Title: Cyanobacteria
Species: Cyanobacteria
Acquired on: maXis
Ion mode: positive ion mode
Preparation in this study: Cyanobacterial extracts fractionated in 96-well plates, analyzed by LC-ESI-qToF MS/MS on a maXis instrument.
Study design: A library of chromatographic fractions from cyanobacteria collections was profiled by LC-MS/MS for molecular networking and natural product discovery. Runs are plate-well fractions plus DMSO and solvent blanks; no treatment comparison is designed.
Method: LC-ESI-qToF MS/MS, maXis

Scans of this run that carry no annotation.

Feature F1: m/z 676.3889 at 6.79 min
|| peak_mz || Relative intensity ||
|| 174.115 || 6 ||
|| 229.101 || 5 ||
|| 244.131 || 100 ||
|| 245.136 || 23 ||
|| 408.309 || 5 ||
|| 433.253 || 40 ||
|| 434.261 || 12 ||
|| 577.504 || 5 ||
|| 588.779 || 5 ||
|| 674.317 || 5 ||

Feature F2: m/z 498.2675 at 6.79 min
|| peak_mz || Relative intensity ||
|| 164.070 || 21 ||
|| 183.023 || 19 ||
|| 200.047 || 17 ||
|| 211.094 || 28 ||
|| 260.072 || 23 ||
|| 303.168 || 49 ||
|| 308.148 || 100 ||
|| 466.240 || 33 ||
|| 467.242 || 29 ||
|| 468.234 || 19 ||

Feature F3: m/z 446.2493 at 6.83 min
|| peak_mz || Relative intensity ||
|| 205.195 || 2 ||
|| 234.150 || 3 ||
|| 259.152 || 3 ||
|| 316.914 || 3 ||
|| 374.008 || 3 ||
|| 435.736 || 2 ||
|| 443.335 || 4 ||
|| 443.366 || 3 ||
|| 444.337 || 3 ||
|| 446.244 || 100 ||

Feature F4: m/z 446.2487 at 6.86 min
|| peak_mz || Relative intensity ||
|| 133.098 || 3 ||
|| 147.010 || 3 ||
|| 313.198 || 4 ||
|| 321.195 || 3 ||
|| 350.793 || 3 ||
|| 376.244 || 3 ||
|| 379.125 || 5 ||
|| 395.227 || 3 ||
|| 443.337 || 12 ||
|| 446.243 || 100 ||

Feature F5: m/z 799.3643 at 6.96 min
|| peak_mz || Relative intensity ||
|| 226.952 || 8 ||
|| 355.171 || 9 ||
|| 432.171 || 8 ||
|| 460.298 || 8 ||
|| 501.327 || 7 ||
|| 537.236 || 8 ||
|| 661.690 || 8 ||
|| 713.278 || 10 ||
|| 796.551 || 8 ||
|| 799.352 || 100 ||

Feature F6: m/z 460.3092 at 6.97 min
|| peak_mz || Relative intensity ||
|| 211.050 || 7 ||
|| 238.133 || 7 ||
|| 259.152 || 6 ||
|| 311.264 || 6 ||
|| 318.664 || 7 ||
|| 375.187 || 7 ||
|| 400.146 || 7 ||
|| 416.177 || 6 ||
|| 450.750 || 7 ||
|| 460.303 || 100 ||

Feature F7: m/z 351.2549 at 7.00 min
|| peak_mz || Relative intensity ||
|| 138.002 || 7 ||
|| 151.096 || 21 ||
|| 152.098 || 9 ||
|| 179.183 || 8 ||
|| 226.126 || 7 ||
|| 234.117 || 7 ||
|| 296.927 || 7 ||
|| 333.299 || 7 ||
|| 349.186 || 7 ||
|| 351.250 || 100 ||

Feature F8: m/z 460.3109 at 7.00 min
|| peak_mz || Relative intensity ||
|| 126.000 || 61 ||
|| 165.095 || 48 ||
|| 230.087 || 57 ||
|| 242.977 || 57 ||
|| 303.895 || 57 ||
|| 312.114 || 53 ||
|| 351.254 || 100 ||
|| 375.206 || 49 ||
|| 415.187 || 48 ||
|| 458.243 || 50 ||

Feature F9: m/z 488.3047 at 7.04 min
|| peak_mz || Relative intensity ||
|| 121.099 || 49 ||
|| 139.111 || 51 ||
|| 271.253 || 61 ||
|| 292.842 || 50 ||
|| 352.662 || 52 ||
|| 359.200 || 48 ||
|| 391.237 || 100 ||
|| 391.312 || 50 ||
|| 455.260 || 56 ||
|| 464.252 || 49 ||

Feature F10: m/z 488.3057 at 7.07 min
|| peak_mz || Relative intensity ||
|| 134.981 || 69 ||
|| 154.985 || 72 ||
|| 191.105 || 100 ||
|| 267.142 || 79 ||
|| 327.831 || 69 ||
|| 333.184 || 79 ||
|| 343.224 || 71 ||
|| 415.653 || 86 ||
|| 452.653 || 74 ||
|| 471.295 || 72 ||

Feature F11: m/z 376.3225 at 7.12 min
|| peak_mz || Relative intensity ||
|| 195.121 || 13 ||
|| 243.162 || 13 ||
|| 249.035 || 11 ||
|| 262.180 || 16 ||
|| 267.188 || 12 ||
|| 269.075 || 12 ||
|| 324.685 || 11 ||
|| 356.290 || 12 ||
|| 366.673 || 14 ||
|| 376.318 || 100 ||

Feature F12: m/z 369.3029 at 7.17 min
|| peak_mz || Relative intensity ||
|| 148.035 || 10 ||
|| 212.171 || 10 ||
|| 240.945 || 8 ||
|| 249.186 || 9 ||
|| 270.315 || 11 ||
|| 270.949 || 9 ||
|| 301.133 || 9 ||
|| 324.327 || 8 ||
|| 367.181 || 15 ||
|| 369.298 || 100 ||

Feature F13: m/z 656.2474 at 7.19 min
|| peak_mz || Relative intensity ||
|| 285.879 || 11 ||
|| 320.140 || 11 ||
|| 331.191 || 11 ||
|| 397.158 || 12 ||
|| 452.831 || 10 ||
|| 501.193 || 11 ||
|| 559.835 || 11 ||
|| 598.892 || 12 ||
|| 621.412 || 13 ||
|| 656.238 || 100 ||

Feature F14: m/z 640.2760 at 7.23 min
|| peak_mz || Relative intensity ||
|| 244.135 || 14 ||
|| 266.114 || 9 ||
|| 355.162 || 68 ||
|| 356.167 || 19 ||
|| 481.227 || 19 ||
|| 482.235 || 11 ||
|| 540.211 || 29 ||
|| 581.283 || 100 ||
|| 582.284 || 38 ||
|| 583.287 || 10 ||

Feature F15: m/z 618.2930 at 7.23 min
|| peak_mz || Relative intensity ||
|| 134.098 || 3 ||
|| 135.100 || 2 ||
|| 229.105 || 6 ||
|| 244.133 || 100 ||
|| 245.135 || 20 ||
|| 246.141 || 3 ||
|| 375.157 || 17 ||
|| 376.159 || 6 ||
|| 377.157 || 3 ||
|| 618.292 || 3 ||

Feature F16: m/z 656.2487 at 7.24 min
|| peak_mz || Relative intensity ||
|| 258.131 || 61 ||
|| 317.173 || 54 ||
|| 349.203 || 55 ||
|| 352.151 || 58 ||
|| 433.183 || 51 ||
|| 438.208 || 55 ||
|| 509.335 || 55 ||
|| 609.345 || 61 ||
|| 654.176 || 51 ||
|| 654.286 || 100 ||

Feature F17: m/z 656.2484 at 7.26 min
|| peak_mz || Relative intensity ||
|| 211.116 || 6 ||
|| 233.077 || 5 ||
|| 293.122 || 8 ||
|| 305.170 || 5 ||
|| 363.969 || 6 ||
|| 513.688 || 5 ||
|| 524.849 || 5 ||
|| 529.231 || 5 ||
|| 654.278 || 10 ||
|| 656.241 || 100 ||

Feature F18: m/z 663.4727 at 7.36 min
|| peak_mz || Relative intensity ||
|| 229.149 || 10 ||
|| 308.964 || 11 ||
|| 311.252 || 19 ||
|| 336.230 || 12 ||
|| 373.304 || 11 ||
|| 376.320 || 100 ||
|| 377.324 || 19 ||
|| 400.028 || 11 ||
|| 660.340 || 10 ||
|| 663.465 || 41 ||

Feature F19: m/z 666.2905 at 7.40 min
|| peak_mz || Relative intensity ||
|| 369.304 || 14 ||
|| 376.320 || 29 ||
|| 377.320 || 11 ||
|| 460.231 || 27 ||
|| 607.301 || 28 ||
|| 608.305 || 24 ||
|| 609.299 || 16 ||
|| 663.465 || 28 ||
|| 664.472 || 13 ||
|| 666.283 || 100 ||

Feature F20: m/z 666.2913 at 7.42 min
|| peak_mz || Relative intensity ||
|| 220.095 || 14 ||
|| 311.258 || 11 ||
|| 367.162 || 11 ||
|| 460.230 || 23 ||
|| 566.242 || 11 ||
|| 607.297 || 29 ||
|| 608.305 || 28 ||
|| 609.303 || 20 ||
|| 664.466 || 14 ||
|| 666.283 || 100 ||

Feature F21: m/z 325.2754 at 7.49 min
|| peak_mz || Relative intensity ||
|| 117.084 || 5 ||
|| 151.146 || 5 ||
|| 195.174 || 5 ||
|| 263.276 || 5 ||
|| 284.296 || 5 ||
|| 285.277 || 7 ||
|| 308.912 || 4 ||
|| 310.285 || 4 ||
|| 323.213 || 10 ||
|| 325.271 || 100 ||

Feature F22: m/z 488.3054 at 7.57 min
|| peak_mz || Relative intensity ||
|| 94.028 || 47 ||
|| 213.131 || 43 ||
|| 278.139 || 55 ||
|| 361.217 || 68 ||
|| 372.704 || 39 ||
|| 391.241 || 100 ||
|| 392.314 || 75 ||
|| 414.270 || 38 ||
|| 416.709 || 39 ||
|| 426.274 || 42 ||

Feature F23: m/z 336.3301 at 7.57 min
|| peak_mz || Relative intensity ||
|| 107.086 || 11 ||
|| 109.098 || 9 ||
|| 123.115 || 11 ||
|| 137.133 || 10 ||
|| 149.133 || 13 ||
|| 156.137 || 13 ||
|| 184.167 || 9 ||
|| 301.287 || 35 ||
|| 319.299 || 100 ||
|| 320.301 || 36 ||

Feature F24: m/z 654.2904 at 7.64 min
|| peak_mz || Relative intensity ||
|| 142.169 || 8 ||
|| 273.119 || 9 ||
|| 280.130 || 12 ||
|| 369.176 || 11 ||
|| 554.222 || 9 ||
|| 595.294 || 50 ||
|| 596.307 || 16 ||
|| 597.300 || 12 ||
|| 652.342 || 8 ||
|| 654.281 || 100 ||

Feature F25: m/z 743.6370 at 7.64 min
|| peak_mz || Relative intensity ||
|| 210.184 || 4 ||
|| 212.197 || 5 ||
|| 262.175 || 8 ||
|| 336.325 || 9 ||
|| 352.319 || 6 ||
|| 370.301 || 6 ||
|| 374.303 || 100 ||
|| 375.306 || 24 ||
|| 376.320 || 9 ||
|| 392.313 || 12 ||

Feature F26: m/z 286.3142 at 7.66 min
|| peak_mz || Relative intensity ||
|| 125.041 || 9 ||
|| 184.173 || 8 ||
|| 190.039 || 7 ||
|| 212.211 || 7 ||
|| 231.184 || 7 ||
|| 254.902 || 8 ||
|| 266.142 || 7 ||
|| 284.155 || 12 ||
|| 284.327 || 12 ||
|| 286.310 || 100 ||

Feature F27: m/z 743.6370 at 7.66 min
|| peak_mz || Relative intensity ||
|| 142.158 || 8 ||
|| 262.177 || 7 ||
|| 336.324 || 5 ||
|| 337.331 || 4 ||
|| 369.296 || 4 ||
|| 374.303 || 100 ||
|| 375.305 || 29 ||
|| 376.314 || 10 ||
|| 392.311 || 14 ||
|| 393.319 || 4 ||

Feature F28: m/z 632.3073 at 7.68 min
|| peak_mz || Relative intensity ||
|| 192.136 || 13 ||
|| 244.133 || 87 ||
|| 245.139 || 32 ||
|| 262.177 || 100 ||
|| 263.124 || 11 ||
|| 263.176 || 17 ||
|| 389.170 || 22 ||
|| 392.312 || 26 ||
|| 393.319 || 22 ||
|| 501.322 || 10 ||

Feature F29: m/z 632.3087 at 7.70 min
|| peak_mz || Relative intensity ||
|| 95.087 || 7 ||
|| 134.097 || 9 ||
|| 244.133 || 100 ||
|| 245.134 || 17 ||
|| 262.177 || 24 ||
|| 263.123 || 8 ||
|| 263.177 || 13 ||
|| 334.223 || 8 ||
|| 389.174 || 12 ||
|| 392.319 || 11 ||

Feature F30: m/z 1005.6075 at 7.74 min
|| peak_mz || Relative intensity ||
|| 181.157 || 4 ||
|| 307.179 || 5 ||
|| 374.309 || 4 ||
|| 540.336 || 4 ||
|| 595.299 || 5 ||
|| 654.280 || 100 ||
|| 655.285 || 39 ||
|| 655.414 || 4 ||
|| 656.284 || 16 ||
|| 704.354 || 4 ||

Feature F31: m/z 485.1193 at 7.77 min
|| peak_mz || Relative intensity ||
|| 216.926 || 32 ||
|| 249.158 || 29 ||
|| 348.861 || 34 ||
|| 359.178 || 32 ||
|| 375.993 || 28 ||
|| 391.246 || 100 ||
|| 398.253 || 32 ||
|| 404.133 || 26 ||
|| 445.093 || 29 ||
|| 483.344 || 27 ||

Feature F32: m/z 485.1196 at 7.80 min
|| peak_mz || Relative intensity ||
|| 142.081 || 81 ||
|| 212.919 || 75 ||
|| 215.149 || 78 ||
|| 278.138 || 69 ||
|| 303.164 || 75 ||
|| 345.194 || 84 ||
|| 391.243 || 97 ||
|| 435.188 || 85 ||
|| 444.304 || 77 ||
|| 485.113 || 100 ||

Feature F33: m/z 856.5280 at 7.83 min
|| peak_mz || Relative intensity ||
|| 150.049 || 8 ||
|| 262.178 || 7 ||
|| 278.147 || 9 ||
|| 459.298 || 11 ||
|| 488.299 || 100 ||
|| 489.304 || 50 ||
|| 502.334 || 8 ||
|| 644.333 || 9 ||
|| 854.586 || 9 ||
|| 856.535 || 9 ||

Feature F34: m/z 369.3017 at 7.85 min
|| peak_mz || Relative intensity ||
|| 95.085 || 11 ||
|| 173.079 || 10 ||
|| 190.080 || 12 ||
|| 191.064 || 10 ||
|| 196.168 || 10 ||
|| 256.260 || 9 ||
|| 308.255 || 9 ||
|| 328.866 || 10 ||
|| 335.286 || 13 ||
|| 369.298 || 100 ||

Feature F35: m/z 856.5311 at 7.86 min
|| peak_mz || Relative intensity ||
|| 234.184 || 8 ||
|| 289.190 || 7 ||
|| 361.233 || 7 ||
|| 419.269 || 7 ||
|| 465.115 || 6 ||
|| 488.297 || 100 ||
|| 489.303 || 15 ||
|| 490.301 || 15 ||
|| 853.570 || 9 ||
|| 856.531 || 7 ||

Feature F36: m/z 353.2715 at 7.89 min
|| peak_mz || Relative intensity ||
|| 109.100 || 4 ||
|| 142.157 || 11 ||
|| 210.184 || 5 ||
|| 211.187 || 5 ||
|| 231.144 || 8 ||
|| 232.152 || 4 ||
|| 335.293 || 13 ||
|| 336.299 || 5 ||
|| 351.257 || 7 ||
|| 353.267 || 100 ||

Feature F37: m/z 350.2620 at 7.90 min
|| peak_mz || Relative intensity ||
|| 112.027 || 100 ||
|| 131.002 || 80 ||
|| 149.020 || 35 ||
|| 210.184 || 40 ||
|| 223.050 || 51 ||
|| 226.176 || 45 ||
|| 231.140 || 87 ||
|| 331.218 || 49 ||
|| 335.295 || 95 ||
|| 336.295 || 56 ||

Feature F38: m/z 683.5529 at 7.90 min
|| peak_mz || Relative intensity ||
|| 166.104 || 3 ||
|| 231.142 || 5 ||
|| 313.268 || 3 ||
|| 350.254 || 5 ||
|| 353.266 || 100 ||
|| 354.268 || 33 ||
|| 355.270 || 7 ||
|| 515.393 || 11 ||
|| 516.907 || 4 ||
|| 526.492 || 3 ||

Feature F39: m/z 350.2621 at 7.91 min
|| peak_mz || Relative intensity ||
|| 112.027 || 14 ||
|| 142.159 || 22 ||
|| 156.173 || 18 ||
|| 210.183 || 21 ||
|| 223.047 || 16 ||
|| 226.177 || 13 ||
|| 231.143 || 23 ||
|| 335.297 || 33 ||
|| 336.302 || 13 ||
|| 350.258 || 100 ||

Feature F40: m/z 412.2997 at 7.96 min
|| peak_mz || Relative intensity ||
|| 229.156 || 6 ||
|| 271.087 || 7 ||
|| 283.170 || 7 ||
|| 325.170 || 7 ||
|| 359.250 || 6 ||
|| 376.317 || 100 ||
|| 377.316 || 20 ||
|| 378.324 || 22 ||
|| 392.701 || 9 ||
|| 412.294 || 59 ||

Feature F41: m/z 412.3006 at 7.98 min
|| peak_mz || Relative intensity ||
|| 376.318 || 100 ||
|| 377.321 || 22 ||
|| 377.364 || 3 ||
|| 378.325 || 4 ||

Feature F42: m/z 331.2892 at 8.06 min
|| peak_mz || Relative intensity ||
|| 95.082 || 9 ||
|| 109.099 || 9 ||
|| 123.113 || 10 ||
|| 221.221 || 8 ||
|| 239.237 || 64 ||
|| 240.236 || 8 ||
|| 257.248 || 13 ||
|| 299.153 || 6 ||
|| 313.273 || 100 ||
|| 314.275 || 14 ||

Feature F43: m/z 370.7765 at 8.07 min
|| peak_mz || Relative intensity ||
|| 130.998 || 16 ||
|| 228.192 || 10 ||
|| 247.182 || 12 ||
|| 259.196 || 11 ||
|| 310.323 || 12 ||
|| 313.203 || 20 ||
|| 350.256 || 100 ||
|| 350.760 || 42 ||
|| 351.257 || 37 ||
|| 359.260 || 19 ||

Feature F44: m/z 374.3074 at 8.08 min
|| peak_mz || Relative intensity ||
|| 110.059 || 9 ||
|| 112.039 || 9 ||
|| 149.095 || 9 ||
|| 284.276 || 9 ||
|| 302.246 || 15 ||
|| 319.317 || 12 ||
|| 332.231 || 13 ||
|| 351.257 || 10 ||
|| 352.752 || 11 ||
|| 374.302 || 100 ||

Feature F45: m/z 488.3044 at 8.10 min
|| peak_mz || Relative intensity ||
|| 138.054 || 25 ||
|| 158.957 || 21 ||
|| 211.087 || 27 ||
|| 308.139 || 23 ||
|| 350.755 || 21 ||
|| 391.243 || 100 ||
|| 392.241 || 31 ||
|| 398.988 || 26 ||
|| 440.851 || 19 ||
|| 442.196 || 21 ||

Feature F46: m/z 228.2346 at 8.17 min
|| peak_mz || Relative intensity ||
|| 91.982 || 8 ||
|| 100.064 || 10 ||
|| 109.120 || 9 ||
|| 123.114 || 14 ||
|| 125.128 || 8 ||
|| 135.942 || 8 ||
|| 149.013 || 8 ||
|| 210.221 || 12 ||
|| 211.244 || 8 ||
|| 228.231 || 100 ||

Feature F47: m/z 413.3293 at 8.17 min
|| peak_mz || Relative intensity ||
|| 221.152 || 12 ||
|| 245.131 || 12 ||
|| 254.991 || 12 ||
|| 283.133 || 12 ||
|| 295.126 || 12 ||
|| 331.219 || 13 ||
|| 336.219 || 12 ||
|| 368.161 || 15 ||
|| 376.314 || 100 ||
|| 383.186 || 17 ||

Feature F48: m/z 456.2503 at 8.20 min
|| peak_mz || Relative intensity ||
|| 99.043 || 8 ||
|| 311.222 || 7 ||
|| 357.855 || 8 ||
|| 376.318 || 100 ||
|| 377.321 || 26 ||
|| 378.326 || 9 ||
|| 384.723 || 9 ||
|| 417.246 || 8 ||
|| 454.363 || 8 ||
|| 456.250 || 22 ||

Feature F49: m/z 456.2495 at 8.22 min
|| peak_mz || Relative intensity ||
|| 275.202 || 12 ||
|| 323.217 || 13 ||
|| 335.832 || 14 ||
|| 342.028 || 12 ||
|| 376.319 || 100 ||
|| 376.449 || 13 ||
|| 377.326 || 27 ||
|| 390.137 || 14 ||
|| 408.231 || 12 ||
|| 415.229 || 15 ||

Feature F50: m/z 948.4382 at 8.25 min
|| peak_mz || Relative intensity ||
|| 301.285 || 33 ||
|| 480.255 || 35 ||
|| 488.295 || 100 ||
|| 489.302 || 52 ||
|| 778.248 || 44 ||
|| 848.322 || 34 ||
|| 886.423 || 41 ||
|| 887.408 || 40 ||
|| 931.425 || 49 ||
|| 932.413 || 34 ||

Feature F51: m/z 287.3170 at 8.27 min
|| peak_mz || Relative intensity ||
|| 197.064 || 31 ||
|| 212.106 || 25 ||
|| 213.172 || 34 ||
|| 220.936 || 25 ||
|| 225.115 || 21 ||
|| 268.302 || 22 ||
|| 285.065 || 22 ||
|| 285.290 || 22 ||
|| 287.314 || 100 ||

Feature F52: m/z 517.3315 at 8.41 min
|| peak_mz || Relative intensity ||
|| 234.144 || 22 ||
|| 259.155 || 26 ||
|| 278.134 || 100 ||
|| 279.137 || 30 ||
|| 441.292 || 22 ||
|| 479.309 || 27 ||
|| 479.845 || 23 ||
|| 515.351 || 37 ||
|| 515.387 || 65 ||
|| 515.805 || 21 ||

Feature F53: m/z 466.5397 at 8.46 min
|| peak_mz || Relative intensity ||
|| 116.068 || 55 ||
|| 135.078 || 29 ||
|| 183.059 || 34 ||
|| 255.051 || 35 ||
|| 268.153 || 87 ||
|| 281.140 || 35 ||
|| 286.164 || 100 ||
|| 420.252 || 29 ||
|| 440.277 || 31 ||
|| 463.447 || 31 ||

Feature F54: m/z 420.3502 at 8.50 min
|| peak_mz || Relative intensity ||
|| 248.195 || 12 ||
|| 249.207 || 32 ||
|| 250.210 || 7 ||
|| 264.198 || 13 ||
|| 278.206 || 14 ||
|| 279.217 || 6 ||
|| 402.331 || 11 ||
|| 402.367 || 6 ||
|| 403.336 || 8 ||
|| 420.344 || 100 ||

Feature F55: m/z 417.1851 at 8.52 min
|| peak_mz || Relative intensity ||
|| 178.120 || 21 ||
|| 249.206 || 57 ||
|| 264.195 || 22 ||
|| 278.207 || 61 ||
|| 290.207 || 100 ||
|| 293.211 || 70 ||
|| 295.215 || 21 ||
|| 318.240 || 22 ||
|| 335.249 || 66 ||
|| 402.335 || 54 ||

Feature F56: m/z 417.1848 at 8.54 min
|| peak_mz || Relative intensity ||
|| 149.022 || 6 ||
|| 253.227 || 6 ||
|| 278.206 || 15 ||
|| 289.197 || 15 ||
|| 290.208 || 100 ||
|| 290.266 || 7 ||
|| 293.209 || 15 ||
|| 298.132 || 6 ||
|| 402.333 || 10 ||
|| 414.268 || 7 ||

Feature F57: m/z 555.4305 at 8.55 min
|| peak_mz || Relative intensity ||
|| 230.934 || 22 ||
|| 278.225 || 24 ||
|| 288.949 || 25 ||
|| 301.143 || 23 ||
|| 420.345 || 42 ||
|| 421.358 || 25 ||
|| 439.250 || 22 ||
|| 507.172 || 28 ||
|| 553.256 || 100 ||
|| 553.345 || 25 ||

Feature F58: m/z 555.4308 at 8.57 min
|| peak_mz || Relative intensity ||
|| 137.101 || 38 ||
|| 143.081 || 34 ||
|| 215.065 || 32 ||
|| 326.204 || 37 ||
|| 383.237 || 32 ||
|| 444.887 || 34 ||
|| 479.288 || 33 ||
|| 495.341 || 34 ||
|| 552.882 || 35 ||
|| 553.262 || 100 ||

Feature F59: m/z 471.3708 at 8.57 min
|| peak_mz || Relative intensity ||
|| 217.104 || 6 ||
|| 305.240 || 9 ||
|| 372.874 || 6 ||
|| 388.680 || 8 ||
|| 450.175 || 6 ||
|| 450.226 || 8 ||
|| 456.464 || 8 ||
|| 457.225 || 7 ||
|| 468.543 || 14 ||
|| 471.365 || 100 ||

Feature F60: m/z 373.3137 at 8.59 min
|| peak_mz || Relative intensity ||
|| 160.081 || 53 ||
|| 217.104 || 65 ||
|| 270.759 || 78 ||
|| 302.724 || 74 ||
|| 313.212 || 60 ||
|| 317.138 || 49 ||
|| 351.864 || 78 ||
|| 356.163 || 50 ||
|| 371.162 || 100 ||
|| 371.204 || 53 ||

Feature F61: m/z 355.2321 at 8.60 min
|| peak_mz || Relative intensity ||
|| 147.111 || 58 ||
|| 151.114 || 63 ||
|| 181.156 || 59 ||
|| 220.934 || 62 ||
|| 309.311 || 83 ||
|| 311.675 || 65 ||
|| 319.294 || 100 ||
|| 336.324 || 99 ||
|| 337.316 || 87 ||
|| 353.258 || 91 ||

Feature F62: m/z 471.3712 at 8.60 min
|| peak_mz || Relative intensity ||
|| 220.933 || 5 ||
|| 243.097 || 5 ||
|| 275.126 || 6 ||
|| 307.106 || 5 ||
|| 336.993 || 9 ||
|| 396.892 || 7 ||
|| 468.342 || 9 ||
|| 468.535 || 8 ||
|| 469.301 || 5 ||
|| 471.365 || 100 ||

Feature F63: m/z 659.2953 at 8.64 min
|| peak_mz || Relative intensity ||
|| 205.087 || 6 ||
|| 223.131 || 6 ||
|| 309.129 || 6 ||
|| 336.771 || 9 ||
|| 339.285 || 100 ||
|| 340.290 || 32 ||
|| 341.293 || 15 ||
|| 645.601 || 6 ||
|| 656.418 || 9 ||
|| 659.288 || 69 ||

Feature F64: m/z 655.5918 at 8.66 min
|| peak_mz || Relative intensity ||
|| 91.056 || 4 ||
|| 152.065 || 4 ||
|| 158.967 || 4 ||
|| 254.111 || 5 ||
|| 337.235 || 6 ||
|| 339.287 || 100 ||
|| 340.249 || 4 ||
|| 340.291 || 37 ||
|| 341.285 || 11 ||
|| 611.150 || 4 ||

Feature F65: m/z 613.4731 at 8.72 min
|| peak_mz || Relative intensity ||
|| 140.963 || 8 ||
|| 177.031 || 7 ||
|| 297.232 || 7 ||
|| 312.103 || 7 ||
|| 504.129 || 6 ||
|| 580.339 || 6 ||
|| 582.316 || 6 ||
|| 611.273 || 7 ||
|| 611.306 || 6 ||
|| 613.465 || 100 ||

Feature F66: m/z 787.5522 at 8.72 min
|| peak_mz || Relative intensity ||
|| 296.142 || 11 ||
|| 306.173 || 12 ||
|| 318.227 || 11 ||
|| 334.215 || 11 ||
|| 375.210 || 11 ||
|| 439.050 || 11 ||
|| 501.327 || 100 ||
|| 502.337 || 37 ||
|| 503.331 || 10 ||
|| 519.768 || 11 ||

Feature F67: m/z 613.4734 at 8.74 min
|| peak_mz || Relative intensity ||
|| 149.076 || 84 ||
|| 326.661 || 98 ||
|| 335.865 || 88 ||
|| 403.341 || 95 ||
|| 436.859 || 93 ||
|| 463.284 || 100 ||
|| 519.781 || 90 ||
|| 552.778 || 98 ||
|| 611.361 || 93 ||
|| 611.400 || 86 ||

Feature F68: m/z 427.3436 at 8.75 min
|| peak_mz || Relative intensity ||
|| 125.132 || 7 ||
|| 170.107 || 7 ||
|| 220.933 || 12 ||
|| 225.040 || 7 ||
|| 226.949 || 21 ||
|| 232.928 || 7 ||
|| 252.145 || 9 ||
|| 313.250 || 7 ||
|| 357.143 || 7 ||
|| 427.338 || 100 ||

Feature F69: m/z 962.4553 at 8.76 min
|| peak_mz || Relative intensity ||
|| 687.300 || 48 ||
|| 761.345 || 49 ||
|| 778.258 || 37 ||
|| 848.328 || 100 ||
|| 849.329 || 41 ||
|| 901.442 || 39 ||
|| 918.418 || 65 ||
|| 931.409 || 39 ||
|| 944.425 || 64 ||
|| 946.429 || 66 ||

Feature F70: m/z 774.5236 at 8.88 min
|| peak_mz || Relative intensity ||
|| 249.134 || 53 ||
|| 359.242 || 28 ||
|| 361.231 || 37 ||
|| 386.264 || 27 ||
|| 403.257 || 28 ||
|| 444.268 || 51 ||
|| 459.293 || 59 ||
|| 460.297 || 37 ||
|| 491.285 || 100 ||
|| 504.287 || 61 ||

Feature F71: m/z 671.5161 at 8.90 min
|| peak_mz || Relative intensity ||
|| 231.142 || 23 ||
|| 259.066 || 23 ||
|| 314.058 || 22 ||
|| 329.094 || 23 ||
|| 404.272 || 25 ||
|| 494.518 || 26 ||
|| 501.328 || 100 ||
|| 502.342 || 29 ||
|| 646.407 || 21 ||
|| 669.651 || 22 ||

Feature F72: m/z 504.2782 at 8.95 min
|| peak_mz || Relative intensity ||
|| 86.952 || 10 ||
|| 154.045 || 10 ||
|| 226.949 || 11 ||
|| 292.151 || 12 ||
|| 437.186 || 19 ||
|| 437.231 || 10 ||
|| 467.324 || 16 ||
|| 468.297 || 11 ||
|| 501.359 || 9 ||
|| 504.271 || 100 ||

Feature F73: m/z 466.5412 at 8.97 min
|| peak_mz || Relative intensity ||
|| 181.161 || 6 ||
|| 240.161 || 6 ||
|| 268.154 || 13 ||
|| 269.190 || 4 ||
|| 286.164 || 33 ||
|| 287.169 || 11 ||
|| 418.259 || 5 ||
|| 447.304 || 4 ||
|| 464.785 || 4 ||
|| 466.535 || 100 ||

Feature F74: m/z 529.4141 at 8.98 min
|| peak_mz || Relative intensity ||
|| 139.072 || 7 ||
|| 275.166 || 7 ||
|| 281.104 || 8 ||
|| 295.940 || 7 ||
|| 301.133 || 7 ||
|| 331.213 || 8 ||
|| 351.095 || 7 ||
|| 371.269 || 7 ||
|| 443.201 || 8 ||
|| 529.407 || 100 ||

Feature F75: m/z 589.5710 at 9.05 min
|| peak_mz || Relative intensity ||
|| 278.128 || 8 ||
|| 305.168 || 11 ||
|| 306.276 || 100 ||
|| 307.280 || 19 ||
|| 328.084 || 8 ||
|| 336.891 || 7 ||
|| 347.302 || 7 ||
|| 371.259 || 7 ||
|| 397.182 || 7 ||
|| 547.341 || 7 ||

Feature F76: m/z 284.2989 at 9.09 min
|| peak_mz || Relative intensity ||
|| 100.074 || 95 ||
|| 101.080 || 90 ||
|| 144.107 || 95 ||
|| 173.171 || 91 ||
|| 187.085 || 95 ||
|| 202.128 || 97 ||
|| 220.055 || 90 ||
|| 225.142 || 100 ||
|| 240.920 || 100 ||
|| 265.256 || 91 ||

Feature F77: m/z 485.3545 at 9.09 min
|| peak_mz || Relative intensity ||
|| 144.074 || 23 ||
|| 163.147 || 21 ||
|| 287.038 || 21 ||
|| 308.145 || 32 ||
|| 309.147 || 28 ||
|| 391.245 || 100 ||
|| 395.229 || 24 ||
|| 404.345 || 26 ||
|| 424.276 || 24 ||
|| 429.452 || 21 ||

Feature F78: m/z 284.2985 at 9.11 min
|| peak_mz || Relative intensity ||
|| 109.103 || 100 ||
|| 121.102 || 59 ||
|| 189.162 || 64 ||
|| 199.173 || 87 ||
|| 218.170 || 83 ||
|| 243.091 || 67 ||
|| 244.994 || 62 ||
|| 265.259 || 80 ||
|| 268.295 || 58 ||
|| 282.276 || 65 ||

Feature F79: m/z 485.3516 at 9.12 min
|| peak_mz || Relative intensity ||
|| 138.053 || 100 ||
|| 278.138 || 88 ||
|| 308.192 || 55 ||
|| 371.238 || 52 ||
|| 386.806 || 56 ||
|| 391.246 || 96 ||
|| 430.443 || 98 ||
|| 444.315 || 52 ||
|| 460.307 || 51 ||
|| 482.537 || 64 ||

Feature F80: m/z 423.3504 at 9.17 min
|| peak_mz || Relative intensity ||
|| 131.001 || 9 ||
|| 150.027 || 10 ||
|| 219.922 || 10 ||
|| 251.062 || 13 ||
|| 288.923 || 18 ||
|| 295.201 || 10 ||
|| 308.286 || 13 ||
|| 374.905 || 9 ||
|| 421.733 || 10 ||
|| 423.345 || 100 ||

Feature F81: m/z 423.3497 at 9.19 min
|| peak_mz || Relative intensity ||
|| 107.053 || 56 ||
|| 107.090 || 55 ||
|| 189.157 || 64 ||
|| 197.187 || 55 ||
|| 222.157 || 62 ||
|| 288.919 || 100 ||
|| 360.216 || 53 ||
|| 420.317 || 51 ||
|| 421.231 || 65 ||
|| 421.314 || 58 ||

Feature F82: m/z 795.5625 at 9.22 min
|| peak_mz || Relative intensity ||
|| 173.939 || 11 ||
|| 176.103 || 11 ||
|| 211.036 || 12 ||
|| 485.361 || 58 ||
|| 486.363 || 28 ||
|| 488.299 || 29 ||
|| 501.330 || 100 ||
|| 502.334 || 41 ||
|| 503.328 || 27 ||
|| 754.522 || 18 ||

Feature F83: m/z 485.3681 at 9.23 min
|| peak_mz || Relative intensity ||
|| 111.119 || 41 ||
|| 187.145 || 31 ||
|| 253.198 || 37 ||
|| 280.159 || 30 ||
|| 290.130 || 34 ||
|| 303.909 || 36 ||
|| 368.903 || 38 ||
|| 391.246 || 100 ||
|| 437.260 || 56 ||
|| 474.832 || 31 ||

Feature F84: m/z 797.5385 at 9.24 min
|| peak_mz || Relative intensity ||
|| 404.277 || 12 ||
|| 459.295 || 17 ||
|| 485.360 || 35 ||
|| 486.357 || 13 ||
|| 488.294 || 31 ||
|| 489.305 || 14 ||
|| 491.281 || 10 ||
|| 501.330 || 100 ||
|| 502.334 || 41 ||
|| 503.332 || 19 ||

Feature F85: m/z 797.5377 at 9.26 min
|| peak_mz || Relative intensity ||
|| 444.268 || 14 ||
|| 459.294 || 17 ||
|| 460.295 || 13 ||
|| 483.317 || 16 ||
|| 488.294 || 23 ||
|| 491.283 || 18 ||
|| 501.327 || 100 ||
|| 502.329 || 39 ||
|| 504.292 || 15 ||
|| 601.411 || 11 ||

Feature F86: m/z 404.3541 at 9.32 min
|| peak_mz || Relative intensity ||
|| 109.101 || 5 ||
|| 137.138 || 6 ||
|| 202.975 || 5 ||
|| 250.181 || 7 ||
|| 307.255 || 5 ||
|| 360.325 || 5 ||
|| 363.192 || 4 ||
|| 371.775 || 5 ||
|| 402.234 || 5 ||
|| 404.348 || 100 ||

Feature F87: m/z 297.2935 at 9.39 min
|| peak_mz || Relative intensity ||
|| 130.960 || 6 ||
|| 158.961 || 6 ||
|| 184.895 || 5 ||
|| 219.097 || 5 ||
|| 220.091 || 6 ||
|| 221.191 || 5 ||
|| 256.264 || 100 ||
|| 257.266 || 18 ||
|| 272.176 || 6 ||
|| 284.212 || 6 ||

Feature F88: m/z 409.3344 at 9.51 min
|| peak_mz || Relative intensity ||
|| 123.079 || 100 ||
|| 127.018 || 87 ||
|| 187.112 || 76 ||
|| 260.923 || 100 ||
|| 267.204 || 98 ||
|| 273.247 || 82 ||
|| 338.698 || 85 ||
|| 368.860 || 76 ||
|| 372.170 || 87 ||
|| 382.399 || 95 ||

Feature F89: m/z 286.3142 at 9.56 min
|| peak_mz || Relative intensity ||
|| 172.890 || 39 ||
|| 178.167 || 38 ||
|| 191.995 || 36 ||
|| 193.993 || 34 ||
|| 209.117 || 36 ||
|| 216.916 || 37 ||
|| 217.829 || 30 ||
|| 241.196 || 31 ||
|| 246.882 || 34 ||
|| 284.292 || 100 ||

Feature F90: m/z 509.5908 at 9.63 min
|| peak_mz || Relative intensity ||
|| 123.939 || 43 ||
|| 166.051 || 37 ||
|| 205.110 || 38 ||
|| 211.076 || 40 ||
|| 294.931 || 44 ||
|| 306.892 || 54 ||
|| 342.942 || 38 ||
|| 346.794 || 38 ||
|| 445.378 || 43 ||
|| 509.584 || 100 ||

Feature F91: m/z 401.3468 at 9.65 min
|| peak_mz || Relative intensity ||
|| 123.118 || 38 ||
|| 125.094 || 49 ||
|| 131.090 || 51 ||
|| 157.103 || 40 ||
|| 159.125 || 39 ||
|| 212.156 || 40 ||
|| 366.323 || 45 ||
|| 383.328 || 100 ||
|| 384.328 || 39 ||
|| 385.338 || 60 ||

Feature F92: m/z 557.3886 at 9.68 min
|| peak_mz || Relative intensity ||
|| 149.105 || 9 ||
|| 199.111 || 8 ||
|| 227.109 || 9 ||
|| 235.131 || 15 ||
|| 252.904 || 9 ||
|| 288.912 || 8 ||
|| 481.544 || 9 ||
|| 495.382 || 8 ||
|| 554.362 || 13 ||
|| 557.382 || 100 ||

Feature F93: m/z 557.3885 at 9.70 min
|| peak_mz || Relative intensity ||
|| 109.099 || 4 ||
|| 117.073 || 5 ||
|| 226.953 || 7 ||
|| 286.903 || 5 ||
|| 365.212 || 5 ||
|| 367.189 || 5 ||
|| 514.966 || 4 ||
|| 555.366 || 6 ||
|| 555.492 || 5 ||
|| 557.383 || 100 ||

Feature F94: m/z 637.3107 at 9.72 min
|| peak_mz || Relative intensity ||
|| 142.951 || 14 ||
|| 226.952 || 38 ||
|| 430.910 || 16 ||
|| 461.230 || 14 ||
|| 546.261 || 19 ||
|| 559.271 || 32 ||
|| 560.274 || 25 ||
|| 570.380 || 14 ||
|| 619.283 || 30 ||
|| 637.303 || 100 ||

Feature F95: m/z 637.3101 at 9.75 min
|| peak_mz || Relative intensity ||
|| 158.963 || 27 ||
|| 226.949 || 33 ||
|| 545.251 || 34 ||
|| 559.269 || 100 ||
|| 560.269 || 30 ||
|| 569.377 || 31 ||
|| 573.251 || 24 ||
|| 587.262 || 20 ||
|| 588.272 || 21 ||
|| 619.292 || 30 ||

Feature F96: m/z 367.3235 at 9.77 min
|| peak_mz || Relative intensity ||
|| 146.056 || 71 ||
|| 161.130 || 79 ||
|| 184.891 || 72 ||
|| 222.186 || 72 ||
|| 247.276 || 100 ||
|| 252.881 || 95 ||
|| 253.867 || 69 ||
|| 257.150 || 90 ||
|| 331.053 || 80 ||
|| 365.298 || 72 ||

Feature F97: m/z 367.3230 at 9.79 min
|| peak_mz || Relative intensity ||
|| 149.015 || 71 ||
|| 164.005 || 80 ||
|| 226.946 || 70 ||
|| 246.016 || 71 ||
|| 252.882 || 76 ||
|| 255.140 || 73 ||
|| 318.063 || 86 ||
|| 321.855 || 76 ||
|| 326.247 || 68 ||
|| 349.214 || 100 ||

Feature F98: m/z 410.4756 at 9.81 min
|| peak_mz || Relative intensity ||
|| 158.155 || 10 ||
|| 179.151 || 11 ||
|| 254.244 || 8 ||
|| 319.310 || 10 ||
|| 336.336 || 8 ||
|| 339.237 || 9 ||
|| 342.242 || 8 ||
|| 349.047 || 10 ||
|| 352.289 || 8 ||
|| 410.472 || 100 ||

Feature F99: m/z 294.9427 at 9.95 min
|| peak_mz || Relative intensity ||
|| 96.961 || 43 ||
|| 158.962 || 100 ||
|| 199.995 || 35 ||
|| 226.954 || 73 ||
|| 227.949 || 29 ||
|| 235.093 || 30 ||
|| 249.261 || 36 ||
|| 254.159 || 28 ||
|| 257.243 || 27 ||
|| 293.245 || 35 ||

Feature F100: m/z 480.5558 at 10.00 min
|| peak_mz || Relative intensity ||
|| 158.969 || 5 ||
|| 170.998 || 5 ||
|| 260.098 || 5 ||
|| 345.164 || 6 ||
|| 365.383 || 5 ||
|| 369.323 || 6 ||
|| 437.339 || 6 ||
|| 439.404 || 5 ||
|| 478.390 || 5 ||
|| 480.549 || 100 ||
